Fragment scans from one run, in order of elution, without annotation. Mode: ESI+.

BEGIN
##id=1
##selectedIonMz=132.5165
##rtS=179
# Peak m/z  RA
62.9285  100
64.9268  44
65.0374  14
67.0538  24
71.0482  21
77.0375  29
79.0537  22
81.0699  20
89.0593  15
91.0533  19
END

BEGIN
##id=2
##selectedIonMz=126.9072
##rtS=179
# Peak m/z  RA
62.9223  100
64.9203  35
65.0325  14
67.0473  25
77.0309  39
79.0460  20
81.0617  15
89.0514  17
91.0449  29
105.0598  12
END

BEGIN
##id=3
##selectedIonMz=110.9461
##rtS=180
# Peak m/z  RA
62.9285  100
64.9266  41
67.0538  28
77.0379  37
79.0537  21
81.0690  22
87.0430  13
89.0591  19
90.9760  13
91.0541  14
END

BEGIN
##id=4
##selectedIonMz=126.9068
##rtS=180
# Peak m/z  RA
62.9223  100
64.9201  34
67.0470  22
77.0302  33
79.0462  18
81.0622  25
87.0349  18
89.0507  16
90.9675  16
91.0439  18
END

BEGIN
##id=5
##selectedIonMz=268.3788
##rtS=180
# Peak m/z  RA
62.9219  100
64.9204  32
65.0319  15
67.0464  18
71.0416  14
77.0303  43
79.0456  23
81.0616  15
91.0444  20
95.0752  13
END

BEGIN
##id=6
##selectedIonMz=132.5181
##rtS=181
# Peak m/z  RA
62.9285  100
64.9265  37
65.0384  18
67.0537  18
77.0380  37
79.0534  25
81.0693  16
89.0584  18
91.0535  19
105.0694  15
END

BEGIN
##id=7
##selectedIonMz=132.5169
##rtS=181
# Peak m/z  RA
62.9286  100
64.9264  41
65.0378  14
67.0533  22
77.0384  49
79.0541  25
81.0685  18
89.0591  18
91.0534  24
123.0800  15
END

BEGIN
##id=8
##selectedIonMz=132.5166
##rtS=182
# Peak m/z  RA
62.9286  100
64.9267  45
67.0536  26
71.0479  16
77.0379  43
79.0538  24
81.0693  20
89.0589  19
91.0535  25
105.0686  13
END

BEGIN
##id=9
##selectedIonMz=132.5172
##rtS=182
# Peak m/z  RA
62.9286  100
64.9268  38
65.0378  20
67.0533  19
77.0381  36
79.0534  25
81.0698  24
89.0585  16
90.9753  17
91.0543  24
END

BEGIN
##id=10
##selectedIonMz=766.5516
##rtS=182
# Peak m/z  RA
62.9286  100
64.9266  36
67.0542  27
77.0378  33
79.0533  22
81.0691  19
87.0434  16
89.0586  13
91.0533  24
105.0689  14
END

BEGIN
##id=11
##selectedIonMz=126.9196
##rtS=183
# Peak m/z  RA
62.9287  100
64.9263  40
65.0383  17
67.0531  26
77.0381  42
79.0540  20
81.0692  23
89.0589  19
91.0535  25
93.0689  20
END

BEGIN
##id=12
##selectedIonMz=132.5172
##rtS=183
# Peak m/z  RA
62.9284  100
64.9264  34
67.0537  28
77.0378  43
79.0537  27
81.0690  20
87.0437  16
91.0537  23
105.0688  14
123.0798  16
END

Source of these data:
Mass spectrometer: 6540 Q-TOF LC/MS
Preparation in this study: Purified toxin standards analysed by reverse-phase LC-MS/MS on an Agilent 6540 Q-TOF.
Material: azaspiracid AZA-10
Run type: standard
Project: MetaboLights MTBLS599 - GNPS Marine toxins spectral database for dereplication purpose
MassIVE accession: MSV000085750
